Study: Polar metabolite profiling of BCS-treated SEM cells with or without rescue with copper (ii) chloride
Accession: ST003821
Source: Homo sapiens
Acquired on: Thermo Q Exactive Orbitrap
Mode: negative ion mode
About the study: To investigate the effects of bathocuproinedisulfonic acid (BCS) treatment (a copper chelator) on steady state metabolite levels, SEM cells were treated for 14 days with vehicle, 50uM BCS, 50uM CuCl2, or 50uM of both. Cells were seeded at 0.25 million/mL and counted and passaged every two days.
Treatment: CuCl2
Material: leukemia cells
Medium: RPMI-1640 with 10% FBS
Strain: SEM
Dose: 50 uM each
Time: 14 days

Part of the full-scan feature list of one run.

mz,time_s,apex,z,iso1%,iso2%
693.260,132,1.6e5,1,42,-
197.118,132,1.4e5,-,-,-
327.124,132,1.2e5,-,-,-
259.948,132,1.1e5,-,-,-
366.063,133,2.9e5,1,30,-
297.062,133,1.5e6,1,14,-
312.055,133,1.4e6,-,-,-
178.010,133,1.1e6,-,-,-
295.898,133,1.1e6,1,10,29
413.064,133,7.4e5,1,25,6
448.307,133,6.9e5,1,27,-
177.056,133,5.2e5,-,-,-
159.103,133,3.5e5,-,-,-
517.989,133,3.3e5,1,20,41
321.001,133,3.0e5,-,-,-
251.997,133,2.9e5,-,-,-
201.981,133,2.8e5,-,-,-
150.015,133,2.7e5,-,-,-
268.065,133,2.5e5,-,-,-
260.050,133,2.4e5,-,-,-
322.073,133,2.4e5,-,-,-
435.033,133,2.2e5,1,17,-
304.040,133,2.2e5,-,-,-
197.082,133,1.9e5,-,-,-
343.119,133,1.9e5,-,-,-
166.016,133,1.8e5,-,-,-
126.905,133,1.8e5,-,-,-
521.994,133,1.8e5,-,-,-
213.113,133,1.7e5,-,-,-
277.029,133,1.6e5,-,-,-
369.074,133,1.6e5,-,-,-
235.061,133,1.5e5,-,-,-
336.227,133,1.5e5,-,-,-
184.992,133,1.4e5,-,-,-
145.123,133,1.4e5,-,-,-
332.195,133,1.3e5,-,-,-
244.029,133,1.3e5,-,-,-
453.106,133,1.2e5,-,-,-
409.078,133,1.2e5,-,-,-
269.030,133,1.2e5,-,-,-
391.140,135,2.7e5,1,22,-
265.029,135,1.6e5,-,-,-
145.087,135,7.1e5,-,-,-
193.014,135,3.6e5,-,-,-
345.135,135,1.7e5,-,-,-
191.071,135,1.6e5,-,-,-
100.986,135,1.3e5,-,-,-
375.146,136,1.3e6,-,-,-
331.192,136,5.8e5,-,-,-
317.104,136,2.6e5,-,-,-
345.099,136,1.6e5,-,-,-
171.103,136,1.7e6,1,9,-
149.024,136,1.1e6,-,-,-
175.098,136,9.9e5,-,-,-
228.161,136,5.6e5,1,15,-
207.012,136,5.0e5,-,-,-
182.989,136,4.1e5,-,-,-
199.077,136,3.5e5,-,-,-
181.087,136,2.8e5,-,-,-
335.114,136,1.8e5,-,-,-
205.108,136,1.5e5,-,-,-
376.050,136,1.5e5,-,-,-
161.989,136,1.3e5,-,-,-
515.192,138,7.4e5,1,27,-
318.986,138,3.2e5,-,-,-
561.971,138,1.0e6,1,24,14
182.046,138,7.7e5,-,-,-
295.046,138,5.9e5,1,17,-
112.986,138,5.4e5,-,-,-
163.077,138,4.8e5,-,-,-
449.049,138,4.6e5,1,19,-
199.009,138,4.4e5,-,-,-
376.149,138,3.7e5,-,-,-
343.213,138,3.3e5,1,26,-
210.023,138,3.2e5,-,-,-
127.076,138,2.9e5,-,-,-
285.126,138,2.1e5,-,-,-
215.093,138,2.0e5,-,-,-
431.229,138,1.9e5,-,-,-
111.045,138,1.8e5,-,-,-
154.087,138,1.7e5,-,-,-
147.045,138,1.4e5,-,-,-
513.994,138,1.2e5,-,-,-
108.996,138,1.2e5,-,-,-
211.025,138,1.2e5,-,-,-
227.093,138,1.2e5,-,-,-
199.061,138,1.1e5,-,-,-
254.013,138,1.1e5,-,-,-
359.115,138,1.1e5,-,-,-
447.032,138,1.1e5,-,-,-
547.955,139,5.0e5,-,-,-
313.057,139,4.3e5,-,-,-
324.055,139,3.4e5,-,-,-
527.034,139,2.9e5,-,-,-
235.036,139,2.6e5,-,-,-
425.082,139,2.0e5,-,-,-
381.092,139,1.7e5,-,-,-
348.067,139,1.5e5,-,-,-
345.229,139,1.1e5,-,-,-
527.973,139,1.1e5,-,-,-
